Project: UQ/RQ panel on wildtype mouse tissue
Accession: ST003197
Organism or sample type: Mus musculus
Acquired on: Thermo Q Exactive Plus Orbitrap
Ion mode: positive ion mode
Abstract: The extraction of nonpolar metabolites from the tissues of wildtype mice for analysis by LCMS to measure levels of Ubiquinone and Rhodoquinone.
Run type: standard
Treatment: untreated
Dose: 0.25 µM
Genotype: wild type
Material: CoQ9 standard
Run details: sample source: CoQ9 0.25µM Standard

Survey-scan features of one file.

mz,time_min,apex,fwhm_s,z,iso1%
694.636,6.65,3.6e4,30,1,49
802.591,6.65,2.6e4,7,-,-
872.766,6.67,2.8e4,5,-,-
621.435,6.68,3.7e4,93,-,-
611.594,6.68,3.1e4,12,-,-
797.556,6.68,2.5e4,3,-,-
644.506,6.68,2.4e4,7,-,-
861.632,6.68,1.8e4,2,-,-
864.651,6.69,2.2e4,8,-,-
639.422,6.69,2.2e4,6,-,-
747.544,6.69,2.0e4,18,-,-
642.366,6.69,2.0e4,16,-,-
812.598,6.69,1.8e4,4,-,-
644.492,6.70,2.8e4,7,-,-
788.591,6.70,2.3e4,9,-,-
776.576,6.70,1.6e4,18,-,-
853.594,6.71,1.7e4,4,-,-
877.731,6.72,1.8e4,8,-,-
945.710,6.73,3.1e4,5,1,78
827.607,6.73,2.7e4,15,-,-
702.533,6.73,1.9e4,124,-,-
796.545,6.73,1.7e4,11,-,-
856.654,6.74,2.7e4,25,-,-
648.474,6.74,2.4e4,10,-,-
930.664,6.74,2.4e4,4,-,-
737.543,6.74,2.3e4,14,-,-
795.567,6.74,2.2e4,4,-,-
845.620,6.74,1.8e4,7,-,-
957.708,6.74,1.6e4,5,-,-
903.669,6.77,3.6e4,8,1,57
928.720,6.77,3.6e4,14,-,-
645.451,6.77,3.6e4,43,-,-
888.781,6.77,2.9e4,7,-,-
957.700,6.77,2.4e4,38,-,-
652.632,6.77,2.4e4,25,-,-
861.610,6.77,1.6e4,4,-,-
758.580,6.79,1.9e4,11,-,-
928.710,6.81,2.8e4,10,-,-
825.578,6.81,2.6e4,23,1,66
761.579,6.81,2.2e4,12,-,-
942.736,6.81,2.2e4,6,-,-
851.602,6.81,2.1e4,12,-,-
789.600,6.81,1.8e4,14,-,-
792.591,6.81,1.7e4,20,-,-
890.654,6.82,3.4e4,38,-,-
930.676,6.82,2.6e4,6,-,-
948.704,6.82,2.3e4,12,-,-
838.623,6.82,1.9e4,10,-,-
830.640,6.82,1.8e4,21,-,-
631.628,6.82,1.6e4,56,-,-
954.728,6.83,3.2e4,39,-,-
797.569,6.83,3.2e4,5,-,-
967.710,6.83,2.8e4,12,-,-
823.584,6.83,2.4e4,20,-,-
699.394,6.83,2.1e4,18,-,-
781.592,6.83,2.1e4,5,-,-
639.412,6.83,2.0e4,4,-,-
874.804,6.83,2.0e4,26,-,-
743.561,6.83,1.6e4,4,-,-
672.535,6.84,2.3e4,33,-,-
847.631,6.86,2.1e4,10,-,-
767.534,6.86,1.7e4,9,-,-
635.456,6.87,1.8e4,7,-,-
614.482,6.89,1.7e4,26,-,-
847.616,6.90,1.8e4,9,-,-
817.590,6.90,1.7e4,17,-,-
836.590,6.90,1.6e4,19,-,-
950.677,6.91,2.0e4,6,-,-
730.562,6.91,1.8e4,44,-,-
947.701,6.92,3.7e4,19,-,-
837.594,6.92,3.4e4,38,1,55
942.720,6.92,3.1e4,14,-,-
786.582,6.92,2.8e4,12,-,-
961.716,6.92,2.5e4,29,-,-
802.595,6.92,2.4e4,29,-,-
965.710,6.92,2.4e4,11,-,-
814.618,6.92,2.2e4,4,-,-
675.498,6.92,2.1e4,8,-,-
750.529,6.92,2.0e4,30,-,-
861.618,6.92,2.0e4,18,-,-
682.798,6.92,1.9e4,12,-,-
812.615,6.92,1.9e4,7,-,-
789.608,6.92,1.8e4,7,-,-
656.506,6.92,1.8e4,63,-,-
853.724,6.92,1.7e4,7,-,-
839.661,6.93,3.7e4,15,-,-
903.639,6.93,3.1e4,7,1,58
959.710,6.93,2.1e4,18,-,-
900.778,6.93,1.7e4,10,-,-
833.595,6.93,1.6e4,9,-,-
877.627,6.93,1.6e4,9,-,-
644.492,6.94,2.4e4,4,-,-
903.664,6.96,3.2e4,7,-,-
859.688,6.96,2.2e4,10,-,-
631.473,6.96,2.2e4,25,-,-
723.506,6.96,2.1e4,74,-,-
673.492,6.97,3.1e4,13,-,-
759.563,6.97,2.6e4,14,-,-
670.429,6.97,2.2e4,17,-,-
954.738,6.97,2.2e4,4,-,-
626.674,6.97,2.1e4,8,-,-
902.717,6.97,2.0e4,12,-,-
968.714,6.97,1.7e4,36,-,-
947.690,6.99,3.7e4,14,-,-
649.453,6.99,2.7e4,7,-,-
901.688,6.99,2.7e4,6,-,-
614.809,6.99,2.5e4,7,-,-
963.726,6.99,2.5e4,13,1,77
781.590,6.99,2.1e4,7,-,-
648.475,6.99,1.9e4,12,-,-
814.632,6.99,1.8e4,5,-,-
755.560,6.99,1.7e4,4,-,-
851.586,6.99,1.6e4,12,-,-
751.522,6.99,1.6e4,25,-,-
813.605,7.00,3.6e4,15,-,-
835.569,7.00,2.5e4,9,-,-
853.610,7.00,1.8e4,6,-,-
899.737,7.01,3.9e4,4,-,-
811.573,7.01,3.6e4,18,-,-
827.589,7.01,2.8e4,14,-,-
793.577,7.01,2.8e4,20,-,-
944.719,7.01,2.7e4,18,-,-
955.712,7.01,2.4e4,4,1,41
888.748,7.01,2.3e4,7,-,-
838.235,7.01,2.0e4,9,-,-
812.618,7.01,1.8e4,3,-,-
731.565,7.01,1.8e4,7,-,-
967.705,7.02,2.1e4,6,-,-
659.517,7.02,2.0e4,4,-,-
874.264,7.03,2.9e4,11,-,-
644.504,7.04,2.7e4,29,-,-
875.267,7.04,2.6e4,10,1,85
840.674,7.08,2.3e4,6,-,-
635.461,7.08,2.2e4,9,-,-
614.800,7.08,2.1e4,8,-,-
810.552,7.08,2.0e4,6,-,-
942.706,7.08,2.0e4,4,-,-
843.710,7.09,3.0e4,8,-,-
858.671,7.09,2.6e4,3,-,-
659.530,7.09,2.5e4,59,-,-
955.723,7.09,2.2e4,4,-,-
793.588,7.09,2.2e4,6,-,-
853.590,7.09,2.2e4,4,-,-
856.641,7.09,2.1e4,6,-,-
946.728,7.09,2.0e4,14,-,-
770.606,7.09,1.8e4,11,-,-
878.750,7.09,1.8e4,4,-,-
904.666,7.09,1.6e4,4,-,-
691.498,7.09,1.6e4,15,-,-
753.514,7.10,1.7e4,13,-,-
729.421,7.12,2.3e4,6,-,-
861.611,7.12,1.9e4,3,-,-
748.549,7.12,1.8e4,75,-,-
614.481,7.14,1.7e4,32,-,-
687.441,7.15,2.8e4,15,-,-
803.598,7.15,2.3e4,23,-,-
761.579,7.15,2.2e4,12,-,-
755.556,7.15,1.9e4,5,-,-
693.462,7.15,1.9e4,6,-,-
789.600,7.15,1.9e4,13,-,-
928.709,7.16,3.3e4,21,-,-
947.695,7.17,3.2e4,5,1,77
809.572,7.17,3.1e4,12,-,-
629.474,7.17,3.0e4,10,-,-
842.700,7.17,3.0e4,32,-,-
786.590,7.17,2.9e4,6,-,-
888.749,7.17,2.8e4,5,-,-
759.573,7.17,2.6e4,6,-,-
800.580,7.17,2.4e4,11,-,-
771.606,7.17,2.3e4,8,1,56
853.723,7.17,2.3e4,10,1,55
769.597,7.17,2.3e4,11,-,-
864.644,7.17,2.3e4,31,-,-
829.616,7.17,2.2e4,14,-,-
877.744,7.17,2.2e4,12,-,-
770.618,7.17,2.1e4,4,-,-
604.617,7.17,2.0e4,7,-,-
968.715,7.17,1.9e4,6,-,-
847.634,7.17,1.8e4,10,-,-
900.780,7.17,1.8e4,6,-,-
844.717,7.17,1.8e4,12,-,-
618.619,7.19,2.2e4,74,-,-
851.582,7.19,1.9e4,8,-,-
903.635,7.20,3.6e4,6,-,-
858.665,7.20,3.4e4,7,-,-
963.720,7.20,3.0e4,42,-,-
930.670,7.20,2.7e4,17,-,-
825.590,7.20,2.7e4,9,1,70
755.578,7.20,2.6e4,5,1,45
856.650,7.20,2.6e4,6,-,-
959.709,7.20,2.3e4,9,-,-
729.423,7.20,2.3e4,2,-,-
815.631,7.20,2.2e4,18,-,-
904.653,7.20,2.1e4,5,-,-
878.740,7.20,2.0e4,10,-,-
659.519,7.20,2.0e4,10,-,-
747.537,7.20,1.8e4,8,-,-
853.613,7.20,1.8e4,9,-,-
874.786,7.20,1.8e4,9,-,-
707.478,7.20,1.7e4,28,-,-
